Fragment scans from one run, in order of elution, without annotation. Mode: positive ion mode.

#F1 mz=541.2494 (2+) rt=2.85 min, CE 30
115.087 : 371
127.087 : 999
155.081 : 612
171.076 : 296
226.118 : 576
268.129 : 254
284.124 : 615
285.157 : 503
301.151 : 660
339.166 : 214
368.197 : 195
396.188 : 557
454.193 : 253
471.219 : 844
593.269 : 325
611.278 : 416
781.346 : 564
782.348 : 181

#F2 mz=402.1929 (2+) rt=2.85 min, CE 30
86.096 : 332
102.055 : 455
129.102 : 455
130.050 : 474
148.060 : 999
157.097 : 124
185.092 : 180
217.082 : 148
229.154 : 209
235.092 : 363
240.134 : 139
245.077 : 175
258.144 : 195
332.145 : 199
373.172 : 233
444.246 : 262
472.240 : 557
473.245 : 119

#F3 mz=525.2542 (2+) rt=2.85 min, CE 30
127.087 : 999
129.102 : 211
141.102 : 105
155.081 : 931
208.108 : 148
212.103 : 126
226.119 : 216
283.140 : 153
341.219 : 377
358.172 : 184
583.284 : 262
670.316 : 176
766.349 : 161
767.369 : 280
824.390 : 373
825.394 : 128
894.443 : 98
895.431 : 295

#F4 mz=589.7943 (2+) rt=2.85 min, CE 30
127.086 : 118
155.081 : 101
226.119 : 464
259.140 : 179
283.141 : 106
414.236 : 151
509.251 : 191
511.287 : 312
517.767 : 163
518.262 : 146
568.309 : 258
655.342 : 114
752.393 : 635
753.398 : 154
809.415 : 999
810.418 : 304
920.447 : 239
937.469 : 115

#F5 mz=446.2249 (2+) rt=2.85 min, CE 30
127.087 : 72
129.102 : 47
141.102 : 96
143.081 : 128
143.118 : 73
155.082 : 77
169.097 : 75
171.076 : 388
189.087 : 40
226.118 : 60
258.108 : 140
276.119 : 999
361.701 : 130
497.283 : 153
554.304 : 327
625.342 : 281
722.395 : 180
779.415 : 151

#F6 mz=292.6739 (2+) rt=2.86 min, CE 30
70.065 : 210
72.081 : 54
84.081 : 124
86.060 : 142
86.096 : 674
129.102 : 159
143.118 : 999
144.122 : 63
147.113 : 78
155.082 : 61
171.077 : 121
171.113 : 95
207.621 : 258
226.155 : 112
244.166 : 335
301.187 : 228
414.235 : 376
415.237 : 65

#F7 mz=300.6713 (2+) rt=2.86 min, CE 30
70.065 : 610
84.081 : 83
86.060 : 127
86.096 : 859
127.086 : 80
128.071 : 198
129.102 : 157
143.118 : 999
145.097 : 96
155.081 : 108
171.076 : 239
171.113 : 98
183.149 : 335
211.144 : 96
242.150 : 168
260.161 : 243
317.182 : 105
430.229 : 233

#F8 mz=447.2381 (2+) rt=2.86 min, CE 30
127.087 : 272
141.102 : 379
143.081 : 295
155.081 : 252
169.097 : 247
171.076 : 520
226.118 : 190
277.122 : 180
361.701 : 324
497.283 : 397
554.304 : 999
555.307 : 286
625.341 : 795
626.344 : 261
722.395 : 410
723.397 : 175
779.415 : 388
780.421 : 169

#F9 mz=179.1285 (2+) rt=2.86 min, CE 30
69.070 : 68
70.065 : 999
71.068 : 42
84.081 : 445
86.096 : 369
99.584 : 35
101.107 : 48
129.102 : 325
132.102 : 41
147.113 : 69
179.129 : 138
226.155 : 47
243.170 : 69
260.197 : 93

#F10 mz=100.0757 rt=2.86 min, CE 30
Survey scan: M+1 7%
100.039 : 6
100.076 : 999

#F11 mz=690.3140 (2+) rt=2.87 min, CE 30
171.076 : 192
187.108 : 999
357.177 : 392
448.199 : 363
454.230 : 737
533.234 : 200
624.299 : 311
626.282 : 180
628.270 : 335
728.334 : 178
756.328 : 351
798.338 : 381
895.391 : 220
926.395 : 381
927.396 : 137
1065.460 : 245
1193.517 : 226
1251.560 : 188

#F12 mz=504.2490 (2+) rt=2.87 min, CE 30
127.086 : 109
155.081 : 110
171.076 : 198
197.103 : 326
214.130 : 203
217.118 : 210
241.130 : 168
260.124 : 311
289.656 : 182
326.165 : 144
357.177 : 391
374.691 : 191
481.253 : 147
623.327 : 364
624.308 : 225
651.321 : 999
652.325 : 265
764.367 : 84

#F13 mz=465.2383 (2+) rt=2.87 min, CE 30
101.071 : 173
129.066 : 330
129.102 : 549
155.081 : 183
171.076 : 157
186.124 : 387
197.128 : 215
200.103 : 176
228.098 : 188
229.130 : 199
257.124 : 545
268.165 : 187
280.637 : 185
342.214 : 259
356.193 : 423
413.212 : 130
560.267 : 999
561.269 : 191

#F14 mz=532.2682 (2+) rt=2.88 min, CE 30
127.050 : 233
141.102 : 207
143.081 : 227
171.076 : 509
172.071 : 320
268.093 : 224
361.701 : 935
362.202 : 283
446.736 : 486
497.284 : 474
554.304 : 999
555.307 : 204
625.342 : 534
722.395 : 784
723.398 : 263
779.415 : 725
780.418 : 222
892.463 : 436

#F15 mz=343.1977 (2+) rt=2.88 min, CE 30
84.081 : 43
86.096 : 177
116.071 : 84
127.086 : 57
129.066 : 37
129.102 : 63
143.118 : 45
155.081 : 124
169.133 : 79
173.092 : 127
187.108 : 180
215.139 : 999
226.118 : 65
228.134 : 64
244.129 : 72
272.160 : 138

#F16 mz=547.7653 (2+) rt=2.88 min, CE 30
141.102 : 75
147.076 : 199
169.097 : 122
268.129 : 69
305.651 : 148
315.170 : 221
343.172 : 284
390.685 : 125
485.238 : 147
495.230 : 80
513.241 : 365
582.288 : 153
610.294 : 113
752.366 : 225
780.363 : 999
781.366 : 303
920.457 : 158
948.460 : 78

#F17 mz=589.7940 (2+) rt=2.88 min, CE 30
127.087 : 130
226.118 : 398
242.114 : 105
259.140 : 168
283.140 : 139
414.236 : 138
509.252 : 112
511.289 : 280
517.767 : 165
518.262 : 218
568.308 : 290
655.342 : 120
752.395 : 681
753.398 : 240
809.415 : 999
810.417 : 395
920.449 : 221
921.445 : 118

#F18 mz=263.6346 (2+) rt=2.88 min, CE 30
84.044 : 999
86.096 : 288
90.055 : 55
102.055 : 71
110.071 : 454
141.066 : 95
143.118 : 47
166.061 : 58
169.061 : 55
199.113 : 50
209.103 : 67
227.114 : 478
228.117 : 44
251.150 : 80
290.161 : 62
308.172 : 93
340.198 : 67
397.219 : 124

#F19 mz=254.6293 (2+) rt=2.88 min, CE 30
84.044 : 999
85.048 : 34
86.096 : 274
90.055 : 52
110.071 : 536
141.066 : 66
143.118 : 55
166.061 : 56
169.061 : 49
209.103 : 81
227.114 : 431
228.116 : 33
251.150 : 64
290.161 : 51
308.172 : 77
340.198 : 44
362.182 : 30
397.219 : 43

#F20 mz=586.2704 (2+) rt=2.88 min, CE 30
127.087 : 243
129.102 : 43
155.081 : 350
187.108 : 999
188.111 : 62
226.119 : 56
244.129 : 313
415.240 : 74
602.258 : 49
760.321 : 187
900.416 : 378
901.419 : 112
928.411 : 197
929.416 : 83
957.438 : 232
958.443 : 85
985.431 : 439
986.434 : 150

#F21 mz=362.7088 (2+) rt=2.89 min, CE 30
127.087 : 257
143.118 : 999
144.122 : 58
155.081 : 167
171.113 : 245
249.145 : 293
249.647 : 77
255.145 : 77
277.655 : 50
312.167 : 84
329.193 : 199
332.182 : 80
400.230 : 428
401.234 : 63
497.283 : 163
537.279 : 97
554.304 : 962
555.307 : 252

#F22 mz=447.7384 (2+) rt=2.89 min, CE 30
127.087 : 326
141.102 : 400
143.081 : 501
155.082 : 289
169.097 : 310
171.077 : 948
172.080 : 285
276.119 : 672
277.122 : 823
362.202 : 548
497.284 : 365
498.286 : 379
554.306 : 750
555.307 : 999
625.343 : 511
626.345 : 901
723.397 : 523
780.418 : 664

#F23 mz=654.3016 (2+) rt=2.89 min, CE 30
155.082 : 223
169.061 : 321
171.076 : 235
186.088 : 359
260.124 : 547
357.177 : 999
514.237 : 358
524.744 : 153
624.300 : 374
766.349 : 230
781.355 : 182
923.436 : 335
934.388 : 152
951.429 : 880
952.433 : 358
1007.492 : 249
1122.519 : 769
1123.521 : 454

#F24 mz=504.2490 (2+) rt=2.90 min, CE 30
127.087 : 125
147.076 : 72
155.081 : 335
171.077 : 61
226.120 : 65
244.129 : 999
245.132 : 107
268.129 : 58
339.166 : 124
396.188 : 50
454.194 : 128
467.226 : 68
511.214 : 53
528.240 : 119
542.221 : 70
639.274 : 190
653.331 : 55
767.330 : 60

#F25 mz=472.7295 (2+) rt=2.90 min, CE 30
101.071 : 661
127.087 : 166
129.066 : 500
129.102 : 667
145.061 : 220
155.081 : 344
173.056 : 486
186.124 : 320
199.071 : 218
244.093 : 308
244.129 : 174
283.176 : 643
286.655 : 269
398.205 : 243
475.251 : 200
554.291 : 189
572.304 : 999
573.307 : 298

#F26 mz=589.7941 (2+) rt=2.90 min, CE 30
127.086 : 243
155.082 : 237
199.108 : 216
226.118 : 380
227.100 : 228
414.235 : 206
511.287 : 477
518.261 : 644
518.760 : 390
568.308 : 348
569.315 : 200
752.391 : 944
753.396 : 663
809.415 : 957
810.417 : 999
811.426 : 223
921.449 : 235
938.459 : 386

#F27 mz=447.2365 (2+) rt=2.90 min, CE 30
127.087 : 217
141.102 : 231
143.082 : 310
155.081 : 267
169.097 : 203
171.077 : 559
226.119 : 197
276.119 : 239
277.122 : 264
361.700 : 310
497.284 : 421
554.305 : 999
555.308 : 267
625.342 : 781
626.347 : 201
722.394 : 304
779.417 : 374
780.425 : 134

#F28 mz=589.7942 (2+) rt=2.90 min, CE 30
127.087 : 161
155.082 : 172
226.119 : 348
227.101 : 164
242.114 : 138
414.239 : 136
509.253 : 162
511.289 : 343
518.261 : 325
518.762 : 135
568.310 : 304
655.344 : 144
752.394 : 685
753.397 : 249
809.415 : 999
810.418 : 373
920.447 : 234
938.460 : 207

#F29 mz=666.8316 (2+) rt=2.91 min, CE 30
155.081 : 393
224.103 : 188
226.119 : 191
299.135 : 145
414.235 : 173
511.287 : 383
517.767 : 221
568.309 : 296
752.393 : 519
753.396 : 148
809.415 : 999
810.417 : 293
920.449 : 202
1034.526 : 353
1035.528 : 146
1091.545 : 231
1178.580 : 269
1179.581 : 169

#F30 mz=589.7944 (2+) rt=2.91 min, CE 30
127.087 : 172
155.081 : 160
226.119 : 260
227.102 : 158
242.114 : 143
284.125 : 131
414.238 : 162
509.252 : 140
511.289 : 322
518.260 : 372
568.309 : 290
655.343 : 134
752.393 : 750
753.396 : 253
809.415 : 999
810.418 : 324
920.450 : 183
938.460 : 204

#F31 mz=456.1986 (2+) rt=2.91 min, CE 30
110.071 : 83
127.087 : 999
155.081 : 840
171.076 : 338
187.108 : 486
189.087 : 899
244.129 : 286
268.129 : 195
286.140 : 922
343.161 : 147
408.190 : 105
472.186 : 96
505.243 : 147
562.262 : 170
569.238 : 113
626.260 : 336
627.264 : 100
693.320 : 83

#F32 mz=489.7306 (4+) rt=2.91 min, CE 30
171.076 : 296
214.130 : 375
329.193 : 853
380.196 : 269
412.230 : 856
426.209 : 999
476.229 : 769
585.269 : 573
585.771 : 286
598.259 : 337
599.265 : 757
599.768 : 467
670.303 : 583
670.804 : 439
684.300 : 940
684.803 : 636
685.300 : 300
727.347 : 280

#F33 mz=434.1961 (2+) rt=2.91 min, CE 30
102.055 : 180
124.040 : 96
127.087 : 102
141.066 : 416
155.081 : 168
159.076 : 598
171.076 : 305
187.071 : 287
226.119 : 82
244.129 : 251
268.129 : 254
301.151 : 82
414.198 : 212
438.198 : 999
439.200 : 162
511.251 : 455
512.250 : 90
624.264 : 104

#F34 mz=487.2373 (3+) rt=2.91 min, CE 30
171.076 : 513
204.098 : 173
242.113 : 452
245.114 : 153
249.146 : 207
288.156 : 172
317.146 : 798
400.231 : 213
495.194 : 383
497.282 : 456
554.305 : 999
555.308 : 223
566.229 : 409
653.371 : 367
736.302 : 259
781.430 : 214
807.334 : 203
894.481 : 320

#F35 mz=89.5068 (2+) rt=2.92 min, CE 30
42.034 : 111
44.049 : 305
68.994 : 53
77.999 : 999
78.500 : 62
82.997 : 66
87.004 : 871
87.505 : 35
89.507 : 104
98.512 : 91
113.964 : 370
131.974 : 83

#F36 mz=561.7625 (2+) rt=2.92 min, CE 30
127.087 : 95
155.082 : 98
171.077 : 153
260.124 : 308
268.129 : 73
298.643 : 137
329.157 : 257
357.177 : 478
383.676 : 93
432.205 : 136
499.223 : 90
596.281 : 98
624.298 : 171
651.322 : 80
694.361 : 68
738.356 : 163
766.348 : 999
767.351 : 307

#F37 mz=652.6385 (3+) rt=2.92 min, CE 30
426.209 : 292
449.711 : 82
598.257 : 160
599.263 : 83
625.630 : 164
625.960 : 118
631.306 : 999
631.640 : 891
631.973 : 444
632.307 : 126
647.828 : 253
648.328 : 165
652.638 : 414
679.829 : 88
680.331 : 78
733.854 : 270
734.355 : 187
994.500 : 97

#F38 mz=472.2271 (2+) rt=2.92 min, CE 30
101.071 : 590
127.087 : 242
129.066 : 497
129.102 : 657
145.060 : 186
155.081 : 408
173.056 : 404
186.123 : 218
187.108 : 204
244.093 : 249
244.130 : 329
283.176 : 485
286.656 : 254
398.206 : 229
475.250 : 175
554.296 : 195
572.305 : 999
573.307 : 236

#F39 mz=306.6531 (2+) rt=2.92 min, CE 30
70.065 : 652
72.081 : 355
86.060 : 790
86.096 : 619
127.086 : 190
129.102 : 999
143.118 : 803
155.081 : 124
159.092 : 421
171.077 : 406
189.087 : 315
221.624 : 592
272.172 : 170
286.140 : 322
289.118 : 237
329.194 : 281
425.215 : 124
442.241 : 617

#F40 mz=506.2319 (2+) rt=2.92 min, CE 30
127.087 : 126
147.077 : 73
155.082 : 310
171.077 : 72
189.087 : 64
226.118 : 55
242.115 : 59
244.129 : 999
245.132 : 111
268.129 : 75
339.167 : 100
454.194 : 141
467.225 : 76
528.242 : 124
542.221 : 64
639.275 : 194
640.278 : 69
767.328 : 59

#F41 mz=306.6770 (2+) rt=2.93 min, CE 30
70.065 : 447
72.081 : 237
86.060 : 792
86.096 : 686
129.102 : 749
143.082 : 133
143.118 : 999
159.092 : 342
171.076 : 354
189.087 : 244
221.624 : 802
272.172 : 211
286.140 : 271
289.119 : 179
329.194 : 367
425.215 : 129
442.241 : 755
443.242 : 121

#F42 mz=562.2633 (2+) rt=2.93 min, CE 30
171.076 : 133
260.124 : 367
268.128 : 91
298.642 : 151
329.156 : 278
347.168 : 72
355.167 : 65
357.177 : 498
383.678 : 108
432.204 : 125
499.224 : 138
596.280 : 100
624.298 : 173
694.363 : 132
738.353 : 99
766.348 : 999
767.350 : 378
768.346 : 75

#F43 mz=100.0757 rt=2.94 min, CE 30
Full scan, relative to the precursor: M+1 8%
100.039 : 7
100.076 : 999

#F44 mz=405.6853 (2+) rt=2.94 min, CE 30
86.060 : 261
86.096 : 145
102.055 : 264
124.039 : 165
127.087 : 174
141.066 : 685
155.081 : 230
159.076 : 879
171.076 : 443
187.072 : 366
187.108 : 745
244.129 : 155
268.129 : 260
357.178 : 313
438.198 : 999
439.202 : 165
454.232 : 678
455.235 : 132

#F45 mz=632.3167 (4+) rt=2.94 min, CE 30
268.129 : 223
539.950 : 386
540.285 : 300
627.334 : 533
627.835 : 313
675.860 : 939
676.361 : 742
676.863 : 295
704.370 : 395
704.870 : 229
730.383 : 315
752.318 : 262
760.896 : 999
761.395 : 854
761.896 : 329
809.430 : 243
908.409 : 313
1253.663 : 347

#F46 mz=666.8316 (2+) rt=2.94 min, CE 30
155.082 : 767
224.103 : 365
511.288 : 521
512.289 : 424
518.764 : 546
568.310 : 323
569.314 : 295
668.343 : 375
752.398 : 484
753.398 : 683
754.402 : 300
809.418 : 485
810.417 : 999
811.420 : 599
1035.518 : 282
1036.519 : 566
1093.545 : 393
1180.574 : 547

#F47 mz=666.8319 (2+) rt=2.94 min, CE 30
155.081 : 697
224.103 : 260
242.113 : 262
281.124 : 238
414.234 : 290
511.288 : 537
518.264 : 548
568.311 : 362
752.395 : 761
753.399 : 579
809.416 : 999
810.418 : 989
811.425 : 212
938.463 : 296
1035.523 : 523
1092.546 : 334
1179.580 : 457
1180.583 : 258

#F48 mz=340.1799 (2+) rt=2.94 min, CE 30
84.044 : 186
86.096 : 527
110.071 : 999
115.087 : 171
130.050 : 278
147.076 : 825
155.093 : 229
227.102 : 512
244.129 : 900
249.098 : 227
266.125 : 785
299.171 : 131
305.136 : 393
323.146 : 912
324.149 : 126
408.235 : 684
436.230 : 991
437.233 : 215

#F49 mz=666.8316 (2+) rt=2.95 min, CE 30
155.081 : 475
224.102 : 223
242.113 : 183
281.125 : 170
414.236 : 172
511.287 : 378
518.264 : 247
568.307 : 290
752.392 : 689
753.394 : 222
809.416 : 999
810.418 : 375
1034.521 : 256
1035.514 : 360
1091.553 : 189
1092.541 : 146
1178.580 : 267
1179.573 : 280

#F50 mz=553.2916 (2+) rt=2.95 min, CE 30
127.087 : 158
129.102 : 672
157.097 : 251
186.087 : 123
334.180 : 164
382.706 : 502
383.207 : 185
466.241 : 215
497.284 : 138
667.353 : 674
668.355 : 163
724.376 : 125
764.405 : 711
765.405 : 212
821.426 : 999
822.428 : 340
878.445 : 168
932.459 : 130

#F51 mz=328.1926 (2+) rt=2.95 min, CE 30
70.065 : 133
72.081 : 49
84.081 : 66
86.060 : 66
86.096 : 999
101.071 : 81
129.066 : 96
129.102 : 98
147.113 : 51
171.077 : 67
207.621 : 59
226.155 : 94
244.166 : 322
301.187 : 167
414.235 : 727
415.238 : 127
584.340 : 176
585.342 : 56

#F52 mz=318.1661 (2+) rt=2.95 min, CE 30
70.065 : 381
86.060 : 246
86.096 : 904
120.081 : 999
128.071 : 180
132.102 : 325
141.066 : 391
145.097 : 122
159.076 : 860
171.076 : 231
177.102 : 953
178.106 : 129
187.071 : 363
201.123 : 147
242.149 : 210
243.132 : 140
260.160 : 254
430.230 : 240

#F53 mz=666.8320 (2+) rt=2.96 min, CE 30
155.082 : 597
224.103 : 289
242.114 : 230
281.122 : 203
414.235 : 211
511.289 : 472
518.262 : 306
568.309 : 352
752.395 : 741
753.398 : 299
809.415 : 999
810.419 : 429
920.451 : 263
938.464 : 201
1034.529 : 197
1035.513 : 382
1092.546 : 236
1179.574 : 354

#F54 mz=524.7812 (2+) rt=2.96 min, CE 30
110.071 : 120
117.102 : 320
127.087 : 207
155.082 : 132
211.108 : 143
228.134 : 188
334.181 : 84
341.219 : 138
382.706 : 300
383.207 : 109
497.283 : 91
554.306 : 133
667.353 : 586
668.356 : 138
764.405 : 220
821.426 : 999
822.430 : 332
932.458 : 111

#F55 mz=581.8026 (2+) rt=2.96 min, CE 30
127.086 : 141
129.102 : 713
157.097 : 237
186.087 : 122
329.193 : 116
362.690 : 213
411.217 : 653
411.718 : 242
494.752 : 173
554.305 : 177
611.328 : 185
724.374 : 756
725.376 : 195
821.426 : 698
822.430 : 242
878.448 : 999
879.448 : 355
989.480 : 150

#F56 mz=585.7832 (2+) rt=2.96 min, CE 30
143.082 : 95
159.113 : 430
171.076 : 181
187.108 : 120
244.129 : 107
375.699 : 210
407.697 : 523
408.198 : 170
436.208 : 151
460.733 : 238
492.732 : 999
493.233 : 398
513.278 : 135
570.300 : 400
717.334 : 108
920.458 : 267
921.458 : 105
984.452 : 137

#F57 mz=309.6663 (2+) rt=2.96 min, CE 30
70.065 : 230
84.081 : 162
86.060 : 128
86.096 : 192
120.081 : 999
121.084 : 65
129.102 : 209
147.113 : 103
155.082 : 65
171.077 : 115
177.102 : 972
178.106 : 90
207.621 : 166
226.155 : 137
244.165 : 387
301.187 : 254
414.235 : 432
415.237 : 80

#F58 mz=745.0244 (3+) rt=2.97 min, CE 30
155.082 : 290
159.076 : 700
187.071 : 759
526.256 : 483
526.759 : 284
687.331 : 423
784.384 : 819
785.389 : 323
837.423 : 353
841.408 : 317
944.464 : 535
944.965 : 446
954.453 : 999
955.456 : 441
972.974 : 278
973.474 : 265
1108.524 : 275
1181.552 : 383

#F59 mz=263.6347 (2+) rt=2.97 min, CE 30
70.065 : 222
84.044 : 999
86.096 : 652
90.055 : 175
96.044 : 232
110.071 : 819
124.039 : 125
130.050 : 536
143.118 : 132
157.134 : 369
196.600 : 396
227.114 : 714
232.118 : 212
244.166 : 243
251.150 : 161
255.120 : 108
340.197 : 198
341.219 : 167

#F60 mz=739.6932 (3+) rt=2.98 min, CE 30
155.082 : 271
159.076 : 488
187.072 : 579
518.259 : 674
518.760 : 315
671.336 : 376
768.389 : 662
769.393 : 242
825.410 : 311
837.423 : 274
936.466 : 473
936.967 : 464
937.469 : 284
938.459 : 999
939.459 : 506
964.976 : 331
965.478 : 351
1181.558 : 317

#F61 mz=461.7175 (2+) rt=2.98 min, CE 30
127.087 : 320
129.103 : 183
155.082 : 381
169.097 : 199
171.076 : 243
201.087 : 215
242.113 : 211
244.129 : 528
261.145 : 169
268.130 : 409
414.198 : 441
511.250 : 564
512.256 : 161
535.251 : 999
536.254 : 202
568.272 : 192
661.292 : 245
679.306 : 642

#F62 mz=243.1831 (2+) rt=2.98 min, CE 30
57.070 : 107
62.060 : 90
81.070 : 44
85.065 : 135
86.096 : 43
102.091 : 397
123.117 : 205
164.610 : 89
173.123 : 114
193.138 : 999
193.640 : 216
202.107 : 251
215.152 : 95
243.183 : 235
302.196 : 150
324.217 : 67
345.238 : 303
346.241 : 48

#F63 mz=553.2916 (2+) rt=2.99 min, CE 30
127.087 : 232
129.102 : 869
157.097 : 288
334.181 : 159
334.680 : 179
382.706 : 459
383.208 : 659
466.743 : 284
667.353 : 779
668.356 : 628
764.405 : 501
765.408 : 730
766.411 : 160
821.428 : 491
822.429 : 999
823.431 : 293
933.464 : 187
950.481 : 215

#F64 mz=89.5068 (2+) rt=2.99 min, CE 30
42.034 : 111
44.050 : 428
68.994 : 54
77.501 : 34
77.999 : 999
78.500 : 40
82.997 : 40
87.004 : 940
87.505 : 33
89.507 : 95
98.512 : 79
113.964 : 354
131.974 : 84

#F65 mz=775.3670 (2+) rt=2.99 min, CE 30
155.081 : 342
186.124 : 86
187.108 : 999
244.129 : 395
412.220 : 206
469.245 : 91
493.240 : 146
550.266 : 89
582.288 : 256
679.342 : 431
680.345 : 96
686.301 : 84
736.361 : 221
814.369 : 142
871.387 : 123
1138.514 : 151
1306.605 : 157
1363.629 : 131

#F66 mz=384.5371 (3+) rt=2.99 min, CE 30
155.094 : 94
183.149 : 183
199.107 : 127
217.118 : 238
235.119 : 103
236.624 : 270
259.135 : 215
266.125 : 299
296.161 : 201
300.654 : 174
314.651 : 999
315.152 : 341
363.178 : 440
363.679 : 133
405.722 : 187
419.720 : 142
500.237 : 204
628.295 : 213

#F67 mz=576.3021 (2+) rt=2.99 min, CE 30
155.093 : 85
183.149 : 64
195.112 : 61
217.118 : 596
235.119 : 192
249.098 : 63
266.125 : 215
314.171 : 999
314.651 : 344
315.171 : 77
363.178 : 386
405.721 : 101
419.720 : 131
500.237 : 92
573.315 : 173
628.295 : 177
810.438 : 61
838.433 : 151

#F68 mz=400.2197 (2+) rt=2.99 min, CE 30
84.081 : 178
86.060 : 125
86.096 : 386
101.071 : 941
127.087 : 150
129.066 : 718
129.102 : 237
155.081 : 296
170.092 : 150
171.076 : 126
173.092 : 138
242.150 : 205
260.160 : 290
412.220 : 191
430.230 : 999
431.233 : 189
600.335 : 248
671.371 : 248

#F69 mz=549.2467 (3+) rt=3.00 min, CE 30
171.077 : 354
173.056 : 793
329.195 : 416
380.194 : 612
412.233 : 404
476.230 : 365
604.312 : 547
636.312 : 316
647.829 : 999
648.329 : 650
679.828 : 513
680.333 : 357
695.380 : 716
705.342 : 771
705.845 : 470
733.851 : 447
759.379 : 389
765.849 : 354

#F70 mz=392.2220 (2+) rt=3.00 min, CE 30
86.060 : 57
86.096 : 257
101.071 : 890
115.087 : 81
129.066 : 605
129.102 : 61
155.081 : 128
200.103 : 52
226.155 : 90
244.166 : 273
301.187 : 111
414.235 : 999
415.238 : 177
527.321 : 65
584.340 : 331
585.342 : 96
655.378 : 368
656.381 : 111

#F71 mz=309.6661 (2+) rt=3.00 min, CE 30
70.065 : 132
84.081 : 92
86.060 : 121
120.081 : 999
121.084 : 81
129.102 : 122
147.113 : 86
155.082 : 56
171.077 : 120
177.102 : 954
178.106 : 90
207.621 : 193
226.155 : 120
244.166 : 388
245.169 : 49
301.187 : 235
414.235 : 433
415.238 : 95

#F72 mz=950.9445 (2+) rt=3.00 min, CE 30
268.129 : 123
357.177 : 150
624.300 : 120
823.382 : 185
823.884 : 161
871.910 : 999
872.408 : 968
872.906 : 400
1007.490 : 302
1008.493 : 138
1122.517 : 206
1307.599 : 160
1475.688 : 171
1476.688 : 132
1532.710 : 128
1645.764 : 417
1646.753 : 367
1647.736 : 127

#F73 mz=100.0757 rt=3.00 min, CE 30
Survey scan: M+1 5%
100.039 : 7
100.076 : 999

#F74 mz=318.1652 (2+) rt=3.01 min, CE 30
70.065 : 232
86.060 : 487
86.096 : 71
120.081 : 972
121.084 : 76
127.087 : 65
128.071 : 166
143.082 : 132
145.097 : 117
155.081 : 90
163.108 : 79
171.076 : 380
177.102 : 999
178.106 : 93
242.150 : 214
260.160 : 290
299.171 : 61
430.230 : 239

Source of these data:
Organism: Lacticaseibacillus casei
Instrument: Thermo Orbitrap Exploris 120
Material: bacterial cells
Medium: MRS
Dose: 1.5 mM
Time: 2 hours
Method: positive ion mode, reversed phase
Genotype: wild type
Treatment: hydrogen peroxide oxidative stress
Dataset: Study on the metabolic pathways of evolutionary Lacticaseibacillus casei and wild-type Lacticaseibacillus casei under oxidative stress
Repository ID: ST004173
